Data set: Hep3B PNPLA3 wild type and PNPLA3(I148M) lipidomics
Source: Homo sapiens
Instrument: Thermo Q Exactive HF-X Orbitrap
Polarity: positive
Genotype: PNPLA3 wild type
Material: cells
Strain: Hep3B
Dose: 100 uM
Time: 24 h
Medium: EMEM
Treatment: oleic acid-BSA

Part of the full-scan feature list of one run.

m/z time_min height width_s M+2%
723.510 14.14 5.5e5 62 -
712.587 14.16 5.8e6 6 13
792.551 14.16 4.8e6 7 -
888.647 14.16 4.4e6 13 -
717.542 14.16 4.2e6 6 15
686.573 14.16 4.1e6 10 11
840.638 14.16 3.5e6 12 -
691.527 14.16 3.1e6 9 -
826.631 14.16 2.9e6 26 -
707.499 14.16 1.6e6 11 22
860.614 14.16 1.6e6 12 -
1375.844 14.16 1.1e6 6 44
695.561 14.16 8.4e5 5 -
1566.147 14.16 7.8e5 6 42
693.532 14.16 6.7e5 9 -
633.581 14.16 5.0e5 5 -
629.550 14.17 4.9e6 7 -
1540.131 14.17 1.2e6 5 43
868.200 14.17 7.0e5 5 -
910.633 14.17 7.0e5 9 52
1353.862 14.19 3.5e6 7 34
1120.770 14.19 1.8e6 6 21
1370.888 14.19 1.4e6 7 48
850.569 14.19 5.1e5 5 -
637.559 14.20 1.5e6 13 -
1026.675 14.20 6.1e5 6 -
796.621 14.22 5.5e6 12 17
1558.177 14.22 1.4e6 9 -
758.605 14.22 1.1e6 21 -
807.634 14.23 4.7e6 9 -
592.566 14.23 1.7e6 7 -
614.548 14.23 1.1e6 6 -
1429.118 14.23 6.5e5 6 -
890.662 14.25 3.9e6 13 -
822.637 14.25 2.6e6 12 -
781.620 14.25 2.5e6 11 -
574.555 14.25 1.6e6 6 -
878.585 14.25 1.4e6 9 -
849.617 14.25 1.2e6 19 -
873.572 14.25 6.7e5 4 -
872.615 14.25 6.6e5 7 -
659.513 14.25 5.5e5 18 -
208.039 14.25 5.0e5 21 -
826.572 14.26 5.8e6 11 19
782.184 14.26 2.7e6 5 -
946.571 14.26 7.8e5 8 -
782.653 14.26 7.5e5 6 -
791.583 14.26 5.3e5 4 -
1599.206 14.28 7.7e5 5 -
809.642 14.28 6.4e5 11 -
610.540 14.29 3.1e6 6 -
1398.149 14.29 2.9e6 5 37
862.630 14.29 1.9e6 11 -
570.546 14.29 1.4e6 9 -
626.513 14.29 1.2e6 5 -
788.457 14.29 1.1e6 6 -
811.099 14.29 8.5e5 8 -
852.646 14.29 6.9e5 15 -
872.568 14.29 6.3e5 14 -
820.584 14.31 4.0e6 5 -
605.583 14.31 3.4e6 6 -
299.258 14.31 1.3e6 5 -
667.527 14.31 1.1e6 5 -
1610.205 14.31 1.1e6 7 -
1455.133 14.31 8.3e5 5 -
1576.225 14.32 5.7e6 24 -
800.554 14.32 1.2e6 8 -
789.728 14.32 1.2e6 9 -
346.333 14.32 1.1e6 6 -
1598.205 14.32 1.1e6 9 -
800.107 14.32 8.1e5 9 -
1575.201 14.32 7.6e5 10 -
742.535 14.32 7.1e5 5 -
662.571 14.33 5.1e6 8 -
1550.207 14.33 2.6e6 16 -
1425.163 14.33 1.0e6 3 -
852.587 14.35 2.5e6 13 -
1611.211 14.35 9.1e5 10 -
859.670 14.35 7.0e5 4 -
1601.212 14.35 6.3e5 9 -
1577.229 14.37 5.6e6 21 -
579.534 14.37 1.5e6 7 -
645.544 14.37 9.6e5 8 -
598.541 14.37 7.1e5 9 -
788.701 14.38 6.1e6 27 -
794.567 14.38 4.5e6 8 -
1586.209 14.38 3.9e6 7 63
1544.159 14.38 2.7e6 6 58
1551.212 14.38 2.7e6 15 -
756.634 14.38 1.7e6 6 -
756.480 14.38 9.8e5 14 -
768.793 14.38 9.6e5 11 -
815.061 14.38 8.8e5 8 -
1608.191 14.38 7.7e5 7 -
203.905 14.38 6.6e5 16 -
734.602 14.38 6.0e5 12 -
1602.241 14.39 5.2e6 17 60
821.471 14.39 2.6e6 12 -
807.873 14.39 2.5e6 12 -
1628.255 14.39 2.4e6 8 54
822.486 14.39 1.3e6 14 -
1583.173 14.39 1.1e6 14 -
200.365 14.39 6.4e5 5 -
833.651 14.41 4.6e6 29 -
814.540 14.41 3.1e6 16 -
813.117 14.41 1.0e6 12 -
732.587 14.41 7.2e5 22 -
818.470 14.41 7.1e5 8 -
818.591 14.42 3.2e6 25 -
203.654 14.42 1.0e6 17 -
1518.146 14.44 5.3e6 6 42
788.725 14.44 2.5e6 24 -
788.750 14.44 1.5e6 25 -
302.794 14.44 7.5e5 15 -
793.630 14.44 6.8e5 10 -
624.555 14.45 2.5e6 5 -
214.462 14.45 1.5e6 11 -
1579.232 14.45 1.4e6 19 -
808.665 14.47 2.3e6 8 -
1563.200 14.47 1.8e6 11 -
790.658 14.47 1.4e6 12 -
1582.175 14.47 8.5e5 15 -
203.659 14.47 8.1e5 19 -
1557.240 14.47 7.0e5 6 -
744.554 14.47 6.7e5 30 -
782.178 14.48 3.9e6 13 -
795.128 14.48 3.7e6 10 -
796.147 14.48 2.1e6 13 -
783.170 14.48 2.0e6 13 -
752.569 14.48 2.0e6 7 -
1508.160 14.48 2.0e6 13 -
740.641 14.48 1.7e6 8 -
741.632 14.48 9.6e5 6 -
816.592 14.48 9.0e5 11 -
844.607 14.50 4.9e6 20 23
789.533 14.50 2.8e6 23 -
1568.162 14.50 1.6e6 8 77
1515.119 14.50 1.1e6 3 -
792.627 14.51 3.8e6 27 -
1556.158 14.51 1.3e6 11 -
789.018 14.51 1.1e6 19 -
659.597 14.51 1.0e6 10 -
759.674 14.51 9.9e5 15 -
778.576 14.51 9.4e5 9 -
758.605 14.51 8.3e5 13 -
1584.186 14.51 5.9e5 17 -
1337.867 14.53 6.9e6 7 37
1354.892 14.53 4.7e6 7 31
681.581 14.53 1.3e6 5 -
788.775 14.53 1.2e6 6 -
788.480 14.53 8.7e5 6 -
1598.207 14.53 8.7e5 10 -
1574.201 14.53 6.5e5 7 -
1359.847 14.54 2.5e6 8 33
1610.210 14.54 1.4e6 9 -
815.724 14.54 1.1e6 12 -
872.567 14.54 7.9e5 15 -
1636.222 14.54 7.6e5 6 -
762.681 14.54 7.2e5 7 -
302.789 14.54 6.0e5 9 -
214.456 14.56 1.7e6 21 -
828.574 14.56 9.6e5 15 -
800.108 14.56 9.3e5 6 -
646.612 14.56 6.4e5 9 -
703.539 14.56 5.4e5 37 -
1172.764 14.57 1.1e6 4 -
891.665 14.57 8.7e5 18 -
1599.204 14.59 7.6e5 8 -
1204.906 14.59 5.7e5 6 -
1624.218 14.59 5.6e5 7 -
858.668 14.60 1.5e6 32 -
946.571 14.60 1.0e6 14 -
736.575 14.60 6.8e5 17 -
835.656 14.60 6.8e5 9 -
848.616 14.62 4.9e6 8 19
811.100 14.62 1.0e6 11 -
854.589 14.62 5.1e5 11 -
565.566 14.63 5.4e6 22 10
788.681 14.63 5.4e6 5 -
878.586 14.63 1.6e6 15 -
797.623 14.63 5.0e5 9 -
824.107 14.65 1.1e6 9 -
788.798 14.65 6.9e5 6 -
588.552 14.65 5.8e5 9 -
766.572 14.65 5.4e5 6 -
832.654 14.66 2.8e6 18 -
890.663 14.66 1.1e6 22 -
820.591 14.66 8.0e5 12 -
859.251 14.66 6.3e5 11 -
860.250 14.66 6.2e5 10 -
904.601 14.68 7.3e5 20 -
806.568 14.68 5.2e5 25 -
809.587 14.69 1.0e6 35 -
1586.200 14.69 6.6e5 5 -
813.117 14.69 6.0e5 8 -
645.545 14.69 5.8e5 5 -
1455.133 14.69 5.6e5 12 -
807.635 14.71 3.7e6 13 -
839.635 14.71 2.3e6 20 -
783.571 14.71 1.0e6 33 -
